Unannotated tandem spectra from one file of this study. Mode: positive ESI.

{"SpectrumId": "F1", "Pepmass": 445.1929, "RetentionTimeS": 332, "mz_values": [367.1780, 92.0293], "intensity_values": [100.0, 65.6]}

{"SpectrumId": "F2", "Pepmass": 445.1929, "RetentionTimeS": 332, "mz_values": [367.1792], "intensity_values": [100.0]}

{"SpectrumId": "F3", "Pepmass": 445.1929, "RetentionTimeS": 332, "mz_values": [367.1777], "intensity_values": [100.0]}

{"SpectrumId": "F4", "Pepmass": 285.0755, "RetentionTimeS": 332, "mz_values": [285.0753], "intensity_values": [100.0]}

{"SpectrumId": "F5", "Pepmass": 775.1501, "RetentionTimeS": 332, "mz_values": [775.1501, 178.1590, 428.2798, 446.0595, 179.1619], "intensity_values": [100.0, 57.2, 39.2, 37.7, 7.3]}

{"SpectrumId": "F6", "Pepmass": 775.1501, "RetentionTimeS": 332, "mz_values": [163.0387, 135.0439, 145.0281, 92.0286, 415.0673], "intensity_values": [100.0, 10.1, 9.1, 7.3, 6.9]}

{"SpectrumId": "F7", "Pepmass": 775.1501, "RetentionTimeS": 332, "mz_values": [163.0392, 145.0285, 135.0443, 92.0288], "intensity_values": [100.0, 10.4, 8.8, 7.5]}

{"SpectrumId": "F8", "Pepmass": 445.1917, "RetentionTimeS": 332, "mz_values": [351.2145, 293.2112, 275.2007, 352.2177, 294.2145, 445.1917, 276.2039, 353.2213], "intensity_values": [100.0, 95.9, 60.4, 21.1, 19.2, 12.5, 10.5, 2.7]}

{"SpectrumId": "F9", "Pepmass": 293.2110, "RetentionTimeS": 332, "mz_values": [275.2013], "intensity_values": [100.0]}

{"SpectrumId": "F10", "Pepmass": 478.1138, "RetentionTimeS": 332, "mz_values": [275.0037, 328.0427], "intensity_values": [100.0, 99.8]}

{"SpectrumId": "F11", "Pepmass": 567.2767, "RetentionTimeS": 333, "mz_values": [567.2770], "intensity_values": [100.0]}

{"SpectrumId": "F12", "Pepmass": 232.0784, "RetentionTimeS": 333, "mz_values": [232.0784, 213.5847], "intensity_values": [100.0, 62.4]}
